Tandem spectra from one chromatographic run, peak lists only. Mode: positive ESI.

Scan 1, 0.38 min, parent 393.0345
156.981 = 100, 174.992 = 81, 193.002 = 43, 275.008 = 23, 138.971 = 12, 293.018 = 8,
110.975 = 6, 211.014 = 5, 257.112 = 5, 256.995 = 4

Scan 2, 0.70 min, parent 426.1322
189.068 = 100, 323.106 = 60, 160.043 = 53, 349.085 = 36, 324.111 = 20, 107.049 = 18,
305.093 = 11, 255.042 = 9, 331.074 = 9, 190.074 = 8, 243.042 = 7, 162.057 = 6,
303.076 = 5, 350.086 = 5

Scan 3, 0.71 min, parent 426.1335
189.070 = 100, 323.105 = 55, 160.043 = 53, 107.049 = 34, 349.087 = 33, 255.043 = 17,
243.043 = 14, 305.097 = 12, 324.107 = 12, 190.074 = 12, 331.079 = 10, 114.039 = 8,
277.094 = 7, 285.070 = 7

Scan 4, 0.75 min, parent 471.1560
223.072 = 100, 195.076 = 89, 189.068 = 43, 174.058 = 37, 122.061 = 26, 209.092 = 26,
323.106 = 24, 132.064 = 19, 224.073 = 19, 128.053 = 18, 294.145 = 15, 196.079 = 12,
232.148 = 11, 191.080 = 11

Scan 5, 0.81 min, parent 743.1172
622.028 = 100, 623.031 = 18, 122.097 = 16, 105.071 = 12, 138.054 = 4, 123.100 = 4

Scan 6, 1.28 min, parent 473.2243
223.071 = 100, 195.076 = 69, 116.071 = 16, 224.073 = 13, 322.139 = 7, 294.147 = 7,
213.085 = 6, 196.078 = 6, 161.072 = 4

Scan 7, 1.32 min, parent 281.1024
136.062 = 100, 162.042 = 30, 119.035 = 11, 120.079 = 10, 191.102 = 8, 137.062 = 7,
107.048 = 5

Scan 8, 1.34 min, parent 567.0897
160.043 = 100, 349.084 = 28, 311.072 = 16, 293.058 = 14, 162.054 = 13, 294.043 = 11,
350.084 = 10, 190.048 = 9, 122.028 = 9, 283.074 = 9, 312.075 = 9, 470.107 = 8,
159.023 = 6, 332.053 = 6

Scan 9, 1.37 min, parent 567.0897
160.043 = 100, 349.086 = 32, 311.071 = 17, 293.061 = 17, 350.089 = 11, 162.055 = 11,
294.048 = 10, 161.046 = 9, 332.059 = 9, 190.053 = 9, 177.034 = 8, 275.068 = 8,
160.008 = 7, 162.038 = 7

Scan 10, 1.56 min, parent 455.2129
223.072 = 100, 195.076 = 71, 116.071 = 12, 224.074 = 11, 196.081 = 7, 294.143 = 7,
322.144 = 5, 122.061 = 5

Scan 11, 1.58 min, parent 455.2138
223.072 = 100, 195.077 = 75, 224.075 = 12, 116.071 = 10, 294.145 = 10, 322.140 = 7,
196.079 = 5, 213.089 = 4

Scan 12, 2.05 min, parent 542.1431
160.043 = 100, 114.036 = 20, 207.075 = 17, 161.044 = 13, 113.035 = 9, 162.040 = 5

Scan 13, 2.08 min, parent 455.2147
223.071 = 100, 195.077 = 82, 224.075 = 13, 116.071 = 10, 196.079 = 9, 322.139 = 7,
294.145 = 6, 166.089 = 5, 120.083 = 5, 235.110 = 5, 120.043 = 5

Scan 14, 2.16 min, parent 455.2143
223.072 = 100, 195.077 = 92, 224.075 = 21, 116.070 = 17, 196.080 = 15, 294.139 = 8,
232.144 = 7, 166.049 = 6, 122.059 = 6, 120.080 = 5

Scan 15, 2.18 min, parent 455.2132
223.072 = 100, 195.077 = 71, 116.072 = 14, 196.080 = 10, 294.143 = 10, 224.073 = 6

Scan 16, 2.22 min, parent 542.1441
160.043 = 100, 114.037 = 14, 161.046 = 10, 207.077 = 8, 113.036 = 7

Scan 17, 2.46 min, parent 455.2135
223.071 = 100, 195.077 = 70, 116.071 = 18, 224.074 = 14, 294.147 = 13, 322.141 = 8,
196.078 = 8, 122.059 = 5, 161.071 = 5

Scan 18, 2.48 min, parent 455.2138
223.071 = 100, 195.077 = 79, 224.074 = 13, 116.070 = 13, 294.145 = 12, 322.141 = 7,
196.078 = 6

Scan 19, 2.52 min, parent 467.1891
467.190 = 100, 160.042 = 13, 136.078 = 11, 449.177 = 9, 186.083 = 5, 122.061 = 5,
234.128 = 4, 191.050 = 4, 189.088 = 4, 199.113 = 4, 321.098 = 4, 189.065 = 4,
272.993 = 4

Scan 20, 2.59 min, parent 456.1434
223.071 = 100, 195.077 = 79, 160.043 = 50, 217.061 = 38, 349.084 = 37, 187.053 = 22,
252.087 = 20, 189.067 = 19, 162.055 = 19, 185.056 = 14, 116.072 = 13, 255.041 = 13,
191.083 = 12, 359.124 = 12

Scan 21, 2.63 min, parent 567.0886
160.043 = 100, 349.087 = 46, 293.058 = 30, 294.044 = 19, 127.038 = 19, 311.070 = 17,
190.053 = 15, 283.073 = 15, 162.053 = 14, 332.059 = 13, 122.059 = 12, 350.095 = 12,
161.044 = 12, 122.026 = 10

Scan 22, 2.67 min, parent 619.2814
540.007 = 100, 477.992 = 33, 558.018 = 28, 393.970 = 22, 475.994 = 19, 455.988 = 19,
415.970 = 15, 413.977 = 12, 331.954 = 9, 541.009 = 8, 351.961 = 8, 457.988 = 7,
329.959 = 5, 289.944 = 5

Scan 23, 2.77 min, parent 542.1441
318.065 = 100, 336.076 = 93, 300.052 = 83, 160.042 = 31, 114.037 = 26, 337.075 = 17,
301.058 = 17, 226.054 = 13, 319.074 = 12, 320.066 = 10, 212.037 = 8, 189.087 = 7,
136.076 = 6, 113.032 = 5

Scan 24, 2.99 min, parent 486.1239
160.043 = 100, 349.086 = 51, 114.037 = 23, 217.062 = 18, 255.043 = 16, 350.091 = 15,
162.055 = 13, 243.044 = 13, 187.053 = 9, 107.050 = 8, 161.046 = 7, 309.054 = 7,
303.078 = 7, 332.058 = 7

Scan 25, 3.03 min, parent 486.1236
160.043 = 100, 349.085 = 43, 114.037 = 26, 217.060 = 15, 255.044 = 12, 162.054 = 9,
350.089 = 8, 107.049 = 8, 243.043 = 8, 223.070 = 8, 309.053 = 7, 331.075 = 7,
126.022 = 7, 161.045 = 6

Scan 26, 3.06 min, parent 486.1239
160.043 = 100, 349.086 = 46, 114.037 = 28, 255.043 = 16, 217.062 = 14, 162.054 = 13,
350.088 = 9, 309.054 = 9, 161.045 = 8, 331.076 = 8, 243.043 = 8, 134.059 = 6,
332.061 = 6, 187.052 = 6

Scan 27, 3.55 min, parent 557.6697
160.043 = 100, 349.085 = 45, 189.069 = 33, 323.106 = 30, 122.060 = 27, 217.061 = 17,
114.037 = 16, 311.103 = 14, 350.092 = 11, 275.066 = 10, 174.057 = 10, 116.069 = 9,
177.056 = 8, 173.093 = 6

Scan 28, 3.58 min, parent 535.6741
160.043 = 100, 349.088 = 51, 189.070 = 34, 323.106 = 29, 114.037 = 29, 122.060 = 28,
217.060 = 26, 311.101 = 21, 162.056 = 18, 350.090 = 16, 174.060 = 14, 275.066 = 11,
177.056 = 11, 161.045 = 10

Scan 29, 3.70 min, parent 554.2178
148.004 = 100, 482.235 = 38, 429.261 = 37, 518.255 = 31, 411.251 = 30, 500.244 = 25,
536.269 = 18, 519.259 = 15, 501.244 = 10, 393.239 = 9, 483.236 = 9, 430.266 = 9,
537.271 = 9, 412.253 = 8

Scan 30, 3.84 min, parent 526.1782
503.163 = 100, 485.155 = 54, 356.967 = 28, 504.164 = 19, 486.150 = 18, 361.010 = 18,
324.979 = 15, 342.994 = 15, 442.995 = 14, 387.182 = 13, 512.268 = 11, 379.033 = 11,
467.142 = 10, 271.058 = 10

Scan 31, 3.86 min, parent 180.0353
165.012 = 100, 137.017 = 67, 180.035 = 12, 166.015 = 5, 167.007 = 4

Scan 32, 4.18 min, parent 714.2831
714.282 = 100, 552.231 = 8, 698.318 = 7, 536.263 = 4, 699.320 = 2, 553.235 = 2,
411.250 = 2, 573.304 = 1, 537.269 = 1, 534.222 = 1, 478.255 = 1, 574.310 = 1,
522.229 = 1, 393.239 = 1

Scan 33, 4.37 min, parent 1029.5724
462.268 = 100, 480.279 = 49, 498.289 = 34, 463.272 = 27, 481.282 = 13, 516.299 = 13,
337.254 = 13, 478.263 = 9, 499.293 = 9, 464.269 = 6, 514.284 = 5, 460.253 = 5

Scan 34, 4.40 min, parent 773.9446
462.268 = 100, 463.271 = 31, 480.278 = 26, 337.253 = 25, 498.289 = 12, 464.269 = 9,
481.282 = 8, 338.257 = 7, 319.243 = 6

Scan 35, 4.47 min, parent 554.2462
554.246 = 100, 536.238 = 11, 537.240 = 4, 518.228 = 3, 500.216 = 2, 519.227 = 1,
432.278 = 1, 538.234 = 1

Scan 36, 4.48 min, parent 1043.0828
462.269 = 100, 538.282 = 73, 480.280 = 53, 498.289 = 45, 463.272 = 30, 516.299 = 20,
539.284 = 20, 1031.592 = 19, 481.283 = 16, 499.292 = 14, 520.273 = 13, 337.254 = 13,
1032.596 = 12, 464.270 = 8

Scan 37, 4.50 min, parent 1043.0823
462.268 = 100, 538.282 = 71, 480.278 = 54, 498.289 = 44, 463.272 = 29, 516.300 = 22,
539.285 = 21, 1031.590 = 19, 481.283 = 16, 337.254 = 15, 520.271 = 14, 499.292 = 12,
1032.591 = 11, 540.282 = 6

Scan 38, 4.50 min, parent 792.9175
462.267 = 100, 500.215 = 34, 463.273 = 31, 337.252 = 28, 480.278 = 18, 538.282 = 16,
554.247 = 15, 501.220 = 13, 520.272 = 10, 518.224 = 10, 464.268 = 9, 498.288 = 8,
338.259 = 7, 502.258 = 7

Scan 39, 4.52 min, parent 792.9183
462.268 = 100, 500.216 = 35, 463.271 = 34, 337.254 = 34, 538.282 = 21, 480.279 = 19,
554.248 = 14, 518.226 = 11, 464.270 = 11, 501.218 = 10, 560.264 = 9, 338.257 = 9,
498.287 = 8, 319.241 = 8

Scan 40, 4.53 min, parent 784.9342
462.268 = 100, 538.281 = 68, 463.272 = 30, 337.254 = 29, 539.285 = 25, 520.269 = 24,
480.278 = 21, 502.260 = 20, 413.269 = 14, 498.288 = 12, 148.003 = 11, 484.252 = 11,
395.258 = 9, 521.275 = 9

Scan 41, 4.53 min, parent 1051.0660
538.281 = 100, 462.268 = 98, 480.278 = 53, 498.288 = 41, 539.286 = 29, 463.272 = 25,
516.298 = 22, 520.271 = 21, 499.292 = 17, 337.254 = 15, 481.284 = 14, 1031.590 = 13,
502.261 = 9, 517.302 = 8

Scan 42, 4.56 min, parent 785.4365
462.268 = 100, 538.282 = 63, 520.266 = 30, 337.256 = 29, 554.245 = 19, 463.271 = 18,
502.262 = 16, 148.004 = 14, 413.264 = 13, 498.288 = 13, 480.284 = 13, 227.145 = 12,
484.251 = 11, 698.287 = 11

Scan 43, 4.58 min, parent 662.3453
462.268 = 100, 463.271 = 29, 480.278 = 21, 337.253 = 17, 126.022 = 9, 464.269 = 8,
481.281 = 6, 208.064 = 6, 338.256 = 5

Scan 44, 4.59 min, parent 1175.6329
462.267 = 100, 498.288 = 61, 480.279 = 50, 463.271 = 29, 499.291 = 16, 481.281 = 15,
464.268 = 7, 516.301 = 6, 500.291 = 5

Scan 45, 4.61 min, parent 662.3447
462.267 = 100, 463.270 = 28, 480.279 = 20, 337.253 = 19, 126.022 = 11, 464.270 = 8,
338.257 = 7, 208.065 = 6, 481.281 = 6, 319.243 = 4

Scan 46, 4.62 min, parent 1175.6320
462.268 = 100, 498.289 = 67, 480.279 = 50, 463.271 = 33, 499.292 = 15, 481.286 = 15,
554.247 = 12, 682.322 = 8, 698.288 = 8, 464.262 = 8, 337.252 = 8, 538.288 = 8,
560.263 = 8, 482.282 = 6

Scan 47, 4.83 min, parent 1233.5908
169.050 = 100, 109.029 = 45, 439.353 = 39, 289.088 = 25, 229.070 = 23, 421.350 = 20,
457.369 = 17, 440.359 = 16, 141.019 = 15, 127.041 = 11, 187.057 = 11, 139.040 = 10,
170.054 = 8, 223.059 = 8

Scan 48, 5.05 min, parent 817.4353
817.441 = 100, 641.405 = 25, 623.384 = 11, 642.412 = 7, 191.180 = 7, 205.195 = 7,
165.093 = 5

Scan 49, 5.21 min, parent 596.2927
596.292 = 100, 594.280 = 25, 397.310 = 22, 578.286 = 15, 433.332 = 8, 415.320 = 7,
398.315 = 6, 379.298 = 6, 395.298 = 6, 576.269 = 5, 579.289 = 5, 434.332 = 5,
431.320 = 4, 544.355 = 3

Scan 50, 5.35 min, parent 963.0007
507.135 = 100, 129.054 = 29, 441.373 = 24, 423.361 = 19, 85.029 = 19, 147.065 = 18,
445.131 = 16, 491.242 = 16, 508.134 = 16, 500.247 = 16, 424.363 = 15, 500.752 = 15,
835.417 = 13, 853.430 = 12

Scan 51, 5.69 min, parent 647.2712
299.139 = 100, 647.269 = 44, 300.143 = 27, 443.182 = 16, 327.133 = 10, 301.119 = 10,
255.116 = 9, 441.165 = 8, 286.132 = 8, 329.146 = 7, 205.096 = 6, 331.128 = 6,
283.110 = 5, 190.084 = 5

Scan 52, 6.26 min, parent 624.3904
622.028 = 100, 540.006 = 13, 174.058 = 11, 191.085 = 6, 323.106 = 5, 189.070 = 5,
477.991 = 4, 122.060 = 4

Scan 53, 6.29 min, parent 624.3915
622.029 = 100, 540.007 = 11, 174.059 = 6, 477.990 = 4

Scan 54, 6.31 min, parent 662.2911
313.155 = 100, 314.158 = 18, 662.290 = 15, 455.182 = 14, 255.113 = 12, 457.198 = 11,
315.134 = 8, 341.151 = 8, 300.145 = 6, 190.086 = 5, 205.096 = 5, 329.147 = 5,
529.248 = 5

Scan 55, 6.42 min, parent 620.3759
540.006 = 100, 477.988 = 31, 558.017 = 28, 393.972 = 22, 455.989 = 18, 475.996 = 14,
541.010 = 14, 413.978 = 13, 415.974 = 10, 351.959 = 8, 331.955 = 8, 289.944 = 7,
269.935 = 7, 333.951 = 6

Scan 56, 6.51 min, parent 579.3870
417.336 = 100, 381.315 = 61, 418.342 = 29, 382.320 = 21, 145.103 = 9, 399.325 = 7,
257.228 = 6, 339.300 = 6, 268.186 = 6, 241.159 = 5, 223.147 = 5, 419.345 = 5,
173.135 = 4, 269.194 = 4

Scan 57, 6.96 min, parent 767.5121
767.511 = 100, 132.989 = 6, 765.440 = 4, 322.844 = 4

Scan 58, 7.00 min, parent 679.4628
679.463 = 100

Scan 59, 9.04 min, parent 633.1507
633.151 = 100, 357.067 = 9, 227.040 = 7, 184.890 = 5, 356.071 = 5, 631.492 = 5,
225.043 = 4, 355.077 = 4, 373.087 = 4, 266.996 = 4, 311.140 = 3

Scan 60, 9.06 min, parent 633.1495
633.149 = 100, 357.067 = 11, 224.061 = 5, 355.068 = 4, 356.066 = 4, 281.050 = 3,
301.058 = 3, 225.059 = 3, 268.995 = 3, 123.042 = 2, 300.061 = 2, 299.063 = 2,
283.048 = 2, 167.146 = 2

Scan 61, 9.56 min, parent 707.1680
707.168 = 100, 357.067 = 3, 223.064 = 2, 358.068 = 2, 123.041 = 1, 355.068 = 1,
158.964 = 1, 233.913 = 1, 281.052 = 1, 429.082 = 1, 227.040 = 1, 359.024 = 1,
295.155 = 1, 299.061 = 1

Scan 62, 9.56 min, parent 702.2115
355.070 = 100, 359.028 = 60, 223.065 = 56, 281.050 = 53, 299.060 = 51, 429.090 = 48,
356.070 = 46, 357.068 = 41, 341.014 = 32, 225.044 = 30, 430.085 = 24, 297.081 = 24,
285.007 = 22, 372.102 = 21

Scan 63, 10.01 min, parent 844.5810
844.582 = 100, 783.183 = 9, 123.043 = 5, 785.198 = 5, 223.100 = 5, 784.173 = 5,
157.101 = 4

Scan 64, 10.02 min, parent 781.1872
781.187 = 100, 357.068 = 7, 355.070 = 7, 356.072 = 6, 359.037 = 3, 371.101 = 3,
299.065 = 3, 224.064 = 3, 361.029 = 2, 301.061 = 2, 429.080 = 2, 225.060 = 2,
343.016 = 2, 431.084 = 2

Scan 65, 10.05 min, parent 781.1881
781.189 = 100, 355.071 = 6, 356.077 = 6, 300.063 = 4, 223.058 = 4, 357.070 = 4,
137.056 = 3, 361.029 = 3, 73.048 = 3, 447.118 = 3, 267.129 = 3, 197.078 = 3,
224.063 = 3, 372.104 = 3

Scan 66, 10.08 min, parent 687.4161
687.416 = 100, 685.434 = 70, 685.372 = 12, 123.041 = 10, 685.589 = 9, 367.172 = 8,
197.079 = 7, 684.418 = 7, 627.528 = 7, 193.086 = 6, 369.185 = 6, 355.063 = 6,
195.095 = 6

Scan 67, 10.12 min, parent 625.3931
622.029 = 100, 623.031 = 27, 540.006 = 13, 477.990 = 6, 393.969 = 4

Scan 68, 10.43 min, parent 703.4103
671.387 = 100, 672.386 = 50, 703.408 = 42, 645.373 = 20, 685.401 = 16, 483.226 = 15,
195.098 = 10, 700.398 = 10, 701.420 = 9, 484.236 = 8, 181.086 = 8, 673.382 = 7,
123.041 = 7, 371.164 = 7

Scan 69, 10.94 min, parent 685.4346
685.435 = 100, 123.040 = 11, 209.075 = 10, 197.078 = 8, 683.331 = 8, 682.465 = 8,
683.617 = 8, 179.065 = 7, 295.115 = 6, 325.161 = 6, 323.146 = 6, 287.151 = 6,
339.173 = 6, 233.032 = 6

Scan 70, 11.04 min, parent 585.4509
585.450 = 100, 582.366 = 17, 311.142 = 6, 529.399 = 6, 193.083 = 5, 197.076 = 5,
163.073 = 5, 283.110 = 5, 583.337 = 4, 267.122 = 4, 239.092 = 4, 123.041 = 4,
582.274 = 4, 265.105 = 4

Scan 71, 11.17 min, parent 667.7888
667.789 = 100, 123.042 = 6, 197.078 = 6, 267.121 = 5, 132.988 = 4, 209.085 = 4,
307.153 = 4, 165.051 = 4, 291.153 = 3, 311.298 = 3, 158.961 = 3, 295.148 = 3,
363.174 = 3, 226.952 = 3

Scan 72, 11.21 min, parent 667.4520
667.456 = 100, 123.041 = 6, 311.297 = 5, 197.078 = 5, 132.986 = 4, 223.094 = 4,
237.108 = 4, 181.089 = 4, 158.965 = 3, 80.949 = 3, 351.172 = 3, 295.117 = 3,
409.222 = 3, 327.144 = 3

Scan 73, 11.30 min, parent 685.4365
685.437 = 100

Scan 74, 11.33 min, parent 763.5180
101.071 = 100, 216.924 = 10, 158.962 = 8, 102.074 = 6, 226.952 = 6, 98.072 = 4,
181.086 = 4

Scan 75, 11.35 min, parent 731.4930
687.442 = 100, 688.449 = 25, 686.439 = 22, 226.949 = 5, 69.046 = 5, 158.964 = 4

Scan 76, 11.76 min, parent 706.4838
706.485 = 100, 226.951 = 21, 158.963 = 11, 216.923 = 5, 90.976 = 4, 138.031 = 3,
237.114 = 3, 263.957 = 3, 218.918 = 3, 193.081 = 3, 273.143 = 3, 227.956 = 3,
231.059 = 3, 367.170 = 3

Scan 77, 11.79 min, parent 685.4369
685.437 = 100, 226.953 = 7, 181.083 = 6, 123.041 = 5, 158.962 = 5, 683.433 = 3,
216.924 = 3, 683.388 = 3, 311.143 = 2, 209.076 = 2, 237.110 = 2, 279.124 = 2,
683.336 = 2, 323.152 = 2

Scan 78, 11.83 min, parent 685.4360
685.437 = 100, 683.629 = 6, 226.951 = 6, 90.976 = 5, 683.431 = 4, 216.921 = 4,
158.963 = 3, 181.082 = 3, 123.041 = 3, 267.118 = 3, 237.110 = 2, 327.142 = 2,
191.070 = 2, 162.997 = 2

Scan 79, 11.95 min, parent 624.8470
622.028 = 100, 623.034 = 18, 540.005 = 14, 226.950 = 11, 216.923 = 9, 158.963 = 7,
558.010 = 7, 477.986 = 5, 475.996 = 4

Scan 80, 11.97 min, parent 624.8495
622.029 = 100, 623.030 = 12, 226.952 = 9, 540.007 = 9, 475.993 = 6, 216.924 = 6,
158.964 = 5, 558.027 = 5

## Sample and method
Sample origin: Acinonyx jubatus
Acquired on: maXis
Study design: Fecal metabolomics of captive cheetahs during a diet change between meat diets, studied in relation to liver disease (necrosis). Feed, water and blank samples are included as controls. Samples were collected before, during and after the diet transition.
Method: C18 positive ESI maXis
Treatment: original diet (Special Beef)
Material: feces
Health: healthy
Study: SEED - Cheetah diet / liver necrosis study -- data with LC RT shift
